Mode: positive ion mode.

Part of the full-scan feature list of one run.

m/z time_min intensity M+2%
532.356 11.64 3.9e1 -
144.986 11.64 9.0e0 -
568.230 11.65 1.9e1 -
223.989 11.66 1.1e1 -
117.960 11.67 1.3e1 -
186.966 11.69 3.6e1 -
128.957 11.69 2.9e1 -
597.308 11.69 1.9e1 -
497.321 11.69 1.7e1 -
817.519 11.69 1.1e1 -
241.890 11.70 1.4e1 -
100.011 11.70 1.2e1 -
101.075 11.71 1.3e1 -
166.001 11.71 9.2e0 -
337.277 11.73 3.1e1 -
115.968 11.73 2.5e1 -
140.999 11.73 1.8e1 -
141.988 11.75 2.4e1 -
140.961 11.75 8.1e0 -
158.006 11.75 1.5e1 -
139.992 11.76 3.8e1 -
112.519 11.78 1.7e1 -
223.997 11.78 1.0e1 -
159.969 11.78 8.1e0 -
130.971 11.79 2.3e1 -
165.988 11.80 1.2e1 -
154.997 11.80 1.8e1 -
223.992 11.80 1.3e1 -
243.887 11.80 9.1e0 -
523.297 11.81 1.7e1 -
145.955 11.81 1.5e1 -
117.965 11.81 1.3e1 -
137.974 11.81 1.2e1 -
130.015 11.83 1.0e1 -
748.547 11.83 8.7e0 -
112.966 11.84 1.8e1 -
101.508 11.84 1.0e1 -
280.239 11.84 1.0e1 -
335.262 11.85 3.8e1 -
489.267 11.85 3.5e1 -
241.890 11.86 1.5e1 -
243.890 11.86 1.4e1 -
141.991 11.87 1.7e1 -
498.393 11.87 9.1e0 -
100.017 11.88 1.0e1 -
223.994 11.89 1.2e1 -
100.011 11.91 9.8e0 -
113.018 11.92 2.0e1 -
165.993 11.93 1.3e1 -
522.298 11.93 1.2e1 -
182.970 11.94 2.1e1 -
704.532 11.94 9.1e0 -
112.963 11.96 1.1e1 -
139.994 11.97 4.7e1 -
137.969 11.97 1.1e1 -
528.415 11.97 3.3e1 -
507.274 11.98 2.6e1 -
140.998 11.99 2.2e1 -
128.952 11.99 2.2e1 -
454.378 11.99 1.6e1 -
101.076 11.99 1.3e1 -
379.310 12.00 3.5e1 -
616.469 12.00 1.9e1 -
498.407 12.00 1.3e1 -
261.228 12.00 9.1e0 -
410.357 12.01 2.9e1 -
424.366 12.01 2.9e1 -
423.330 12.01 2.3e1 -
223.999 12.01 1.1e1 -
357.265 12.02 4.6e1 -
440.361 12.02 4.2e1 -
184.993 12.02 2.9e1 -
186.960 12.02 2.2e1 -
169.986 12.02 8.2e0 -
440.366 12.02 4.6e1 -
380.348 12.02 4.1e1 -
366.329 12.02 3.8e1 -
100.012 12.02 1.8e1 -
485.394 12.02 1.2e1 -
397.344 12.02 1.0e1 -
366.324 12.03 2.9e1 -
112.518 12.03 1.9e1 -
142.995 12.03 1.2e1 -
467.365 12.03 1.2e1 -
115.968 12.04 2.6e1 -
446.318 12.04 1.2e1 -
441.376 12.04 1.1e1 -
572.448 12.05 2.4e1 -
140.964 12.05 1.1e1 -
380.342 12.06 3.9e1 -
143.964 12.06 3.6e1 -
528.420 12.06 2.7e1 -
130.971 12.06 1.6e1 -
379.313 12.07 4.1e1 -
396.338 12.07 3.2e1 -
112.521 12.07 1.8e1 -
402.289 12.07 1.4e1 -
352.323 12.07 1.0e1 -
101.074 12.07 1.0e1 -
484.394 12.08 3.8e1 -
336.303 12.08 2.9e1 -
291.260 12.08 2.2e1 -
357.272 12.09 4.1e1 -
182.971 12.09 2.1e1 -
485.388 12.09 1.0e1 -
445.323 12.10 2.9e1 -
243.896 12.10 1.5e1 -
352.317 12.10 1.1e1 -
138.990 12.10 9.1e0 -
415.306 12.11 2.0e1 -
380.335 12.13 4.7e1 -
580.298 12.13 2.2e1 -
117.964 12.13 1.3e1 -
159.972 12.13 1.0e1 -
336.310 12.13 2.3e1 -
110.020 12.14 4.1e1 -
101.074 12.14 1.3e1 -
468.394 12.15 1.0e1 -
223.996 12.15 1.0e1 -
140.958 12.15 8.1e0 -
130.012 12.16 1.0e1 -
128.956 12.19 2.0e1 -
144.985 12.19 1.3e1 -
142.995 12.19 1.3e1 -
145.960 12.19 1.0e1 -
243.893 12.20 1.5e1 -
112.967 12.21 9.1e0 -
455.305 12.22 2.0e1 -
371.289 12.22 1.3e1 -
433.245 12.23 1.1e1 -
101.070 12.24 1.7e1 -
597.312 12.24 1.7e1 -
112.964 12.24 1.2e1 -
111.984 12.24 1.1e1 -
113.019 12.25 2.0e1 -
415.230 12.25 1.5e1 -
101.513 12.25 1.1e1 -
598.292 12.25 1.0e1 -
115.969 12.26 2.8e1 -
141.964 12.28 4.2e1 -
143.965 12.28 3.8e1 -
100.014 12.30 1.2e1 -
101.076 12.30 1.6e1 -
125.973 12.30 1.1e1 -
580.304 12.31 1.2e1 -
335.272 12.32 2.7e1 -
145.959 12.32 1.4e1 -
140.998 12.33 2.6e1 -
128.951 12.33 1.5e1 -
114.014 12.33 9.1e0 -
380.334 12.34 1.0e1 -
111.523 12.35 4.1e1 -
158.004 12.35 1.6e1 -
140.954 12.35 8.1e0 -
117.964 12.36 1.4e1 -
245.877 12.39 8.1e0 -
101.073 12.41 1.3e1 -
115.969 12.41 2.6e1 -
223.991 12.41 1.7e1 -
113.967 12.42 3.6e1 -
165.990 12.42 1.6e1 -
186.985 12.44 2.1e1 -
112.962 12.44 1.1e1 -
100.012 12.46 1.3e1 -
145.954 12.46 1.6e1 -
817.513 12.47 1.0e1 -
141.000 12.49 2.6e1 -
130.974 12.49 1.4e1 -
137.968 12.50 1.6e1 -
184.991 12.51 4.5e1 -
101.074 12.52 1.7e1 -
313.912 12.53 1.0e1 -
223.995 12.55 1.7e1 -
125.975 12.56 1.0e1 -
158.968 12.57 4.7e1 -
241.891 12.57 1.8e1 -
137.973 12.57 9.6e0 -
143.965 12.57 3.4e1 -
149.030 12.57 2.0e1 -
140.995 12.58 3.0e1 -
241.887 12.58 1.9e1 -
130.972 12.61 1.5e1 -
115.969 12.62 2.6e1 -
141.970 12.63 4.6e1 -
154.970 12.65 1.4e1 -
130.016 12.66 8.9e0 -
101.509 12.67 1.1e1 -
140.959 12.68 1.2e1 -
112.964 12.68 1.0e1 -
243.887 12.69 1.8e1 -
473.346 12.69 1.5e1 -
142.992 12.70 1.4e1 -
154.993 12.70 1.2e1 -
113.016 12.72 2.9e1 -
128.952 12.72 1.8e1 -
112.091 12.72 9.1e0 -
223.992 12.73 1.3e1 -
114.018 12.73 9.3e0 -
241.891 12.73 2.2e1 -
130.976 12.75 1.5e1 -
429.327 12.78 2.9e1 -
223.991 12.78 2.1e1 -
137.962 12.78 1.3e1 -
124.961 12.78 8.1e0 -
112.520 12.79 2.7e1 -
245.891 12.79 9.2e0 -
141.962 12.79 3.4e1 -
143.968 12.79 3.3e1 -
156.992 12.79 1.5e1 -
101.071 12.79 1.0e1 -
178.998 12.79 1.0e1 -
130.972 12.80 1.4e1 -
113.018 12.81 2.6e1 -
137.968 12.81 1.5e1 -
363.319 12.81 1.0e1 -
337.278 12.83 4.1e1 -
128.959 12.86 1.2e1 -
117.964 12.87 1.3e1 -
340.364 12.87 1.2e1 -
144.982 12.87 1.1e1 -
100.014 12.88 1.6e1 -
408.375 12.88 1.3e1 -
130.016 12.89 8.1e0 -
429.323 12.90 1.9e1 -
101.072 12.90 1.6e1 -
125.972 12.90 9.2e0 -
143.964 12.90 4.3e1 -
335.263 12.90 1.5e1 -
158.005 12.91 1.5e1 -
141.000 12.94 3.2e1 -
408.363 12.94 1.2e1 -
143.967 12.95 4.4e1 -
117.965 12.95 1.4e1 -
245.893 12.95 1.3e1 -
509.289 12.95 1.2e1 -
424.384 12.95 9.3e0 -
335.271 12.95 1.5e1 -
141.967 12.96 3.4e1 -
223.991 12.96 1.9e1 -
711.475 12.97 1.9e1 -
130.972 12.98 1.1e1 -
338.285 12.99 1.2e1 -
113.019 13.00 2.4e1 -
128.956 13.00 1.7e1 -
284.918 13.00 1.1e1 -
145.959 13.01 1.9e1 -
101.507 13.01 1.1e1 -
130.977 13.01 1.0e1 -
141.002 13.01 3.0e1 -
117.962 13.01 1.9e1 -
125.973 13.01 1.1e1 -
153.960 13.02 8.1e0 -
138.983 13.04 1.5e1 -
100.014 13.04 1.4e1 -
874.526 13.04 1.1e1 -
570.473 13.05 1.3e1 -
394.364 13.05 1.1e1 -
337.280 13.06 2.8e1 -
113.965 13.06 2.1e1 -
341.279 13.06 1.3e1 -
184.989 13.06 3.9e1 -
137.968 13.07 1.5e1 -
532.408 13.07 1.4e1 -
158.970 13.08 3.8e1 -
465.219 13.08 2.8e1 -
113.968 13.08 2.6e1 -
711.479 13.09 1.7e1 -
158.009 13.09 1.0e1 -
142.989 13.09 9.4e0 -
144.985 13.09 9.0e0 -
549.427 13.10 1.7e1 -
158.964 13.11 3.4e1 -
243.892 13.11 2.8e1 -
241.890 13.11 2.8e1 -
531.415 13.11 2.3e1 -
101.072 13.12 1.6e1 -
182.968 13.12 3.3e1 -
140.997 13.13 3.3e1 -
145.959 13.13 2.0e1 -
186.982 13.15 3.3e1 -
115.969 13.16 3.0e1 -
128.956 13.16 1.1e1 -
117.967 13.17 1.4e1 -
245.880 13.17 1.2e1 -
141.003 13.17 2.9e1 -
353.282 13.17 1.3e1 -
101.013 13.17 9.5e0 -
337.283 13.20 1.7e1 -
182.970 13.23 4.0e1 -
101.510 13.23 1.0e1 -
154.974 13.23 2.0e1 -
186.977 13.24 3.3e1 -
337.277 13.25 3.0e1 -
165.991 13.25 2.0e1 -
243.893 13.27 2.7e1 -
158.966 13.28 3.0e1 -
110.022 13.28 2.7e1 -
145.958 13.28 1.8e1 -
125.969 13.28 1.4e1 -
526.451 13.29 9.1e0 -
117.963 13.30 1.4e1 -
487.368 13.30 1.0e1 -
117.965 13.34 1.5e1 -
101.009 13.34 1.1e1 -
284.919 13.34 1.5e1 -
487.368 13.35 1.0e1 -
261.229 13.35 9.1e0 -
354.279 13.36 1.1e1 -
100.960 13.36 9.1e0 -
256.921 13.37 1.0e1 -
128.955 13.37 8.1e0 -
141.967 13.39 3.6e1 -
353.278 13.39 2.9e1 -
241.891 13.39 2.6e1 -
115.966 13.39 2.3e1 -
156.996 13.39 1.5e1 -
101.074 13.40 2.3e1 -
142.995 13.41 1.6e1 -
144.984 13.42 9.0e0 -
186.981 13.43 3.4e1 -
165.996 13.43 2.0e1 -
100.013 13.43 1.9e1 -
473.268 13.44 1.4e1 -
817.521 13.44 9.1e0 -
491.288 13.45 2.2e1 -
223.996 13.45 1.9e1 -
286.915 13.45 9.1e0 -
337.280 13.45 3.7e1 -
491.280 13.45 1.9e1 -
130.008 13.45 8.1e0 -
539.207 13.47 2.6e1 -
290.617 13.47 1.3e1 -
182.970 13.49 3.6e1 -
145.961 13.49 2.3e1 -
157.001 13.49 9.1e0 -
256.922 13.50 9.6e0 -
465.271 13.50 4.3e1 -
140.962 13.50 9.1e0 -
447.256 13.51 3.3e1 -
243.891 13.51 2.9e1 -
117.967 13.51 1.9e1 -
483.284 13.51 1.4e1 -
839.507 13.51 1.4e1 -
178.996 13.51 1.0e1 -
448.269 13.51 9.3e0 -
101.013 13.51 9.1e0 -
312.265 13.52 2.7e1 -
158.004 13.52 1.0e1 -
241.888 13.53 2.1e1 -
138.982 13.53 1.1e1 -
156.993 13.53 1.1e1 -
115.969 13.54 3.1e1 -
505.265 13.54 1.9e1 -
571.465 13.54 9.6e0 -
223.991 13.55 2.5e1 -
125.969 13.55 1.1e1 -
539.196 13.56 2.5e1 -
145.957 13.56 1.8e1 -
465.262 13.57 3.9e1 -
337.283 13.57 2.1e1 -
144.987 13.57 1.3e1 -
141.962 13.58 2.7e1 -
491.278 13.58 1.9e1 -
466.277 13.58 1.5e1 -
313.909 13.58 1.2e1 -
138.977 13.59 1.3e1 -
100.961 13.60 8.6e0 -
143.967 13.61 4.6e1 -
186.981 13.61 3.5e1 -
223.994 13.62 2.5e1 -
399.323 13.62 1.2e1 -
263.247 13.62 1.1e1 -
465.271 13.63 3.9e1 -
101.508 13.63 1.3e1 -
447.263 13.66 2.4e1 -
448.254 13.66 8.7e0 -
505.259 13.66 2.4e1 -
337.278 13.67 2.0e1 -
101.013 13.67 1.0e1 -
125.969 13.67 9.3e0 -
270.100 13.69 1.7e1 -
243.891 13.70 3.6e1 -
178.992 13.70 9.1e0 -
145.960 13.71 2.3e1 -
658.514 13.71 1.1e1 -
101.010 13.71 9.1e0 -
186.982 13.72 2.7e1 -
112.522 13.72 3.0e1 -
115.971 13.72 2.7e1 -
417.250 13.72 1.6e1 -
245.891 13.72 1.5e1 -
313.912 13.72 1.3e1 -
140.999 13.73 4.2e1 -
110.024 13.73 2.6e1 -
443.340 13.74 1.1e1 -
895.432 13.76 9.1e0 -
141.989 13.77 3.6e1 -
524.379 13.77 2.0e1 -
256.922 13.77 1.3e1 -
114.019 13.77 1.2e1 -
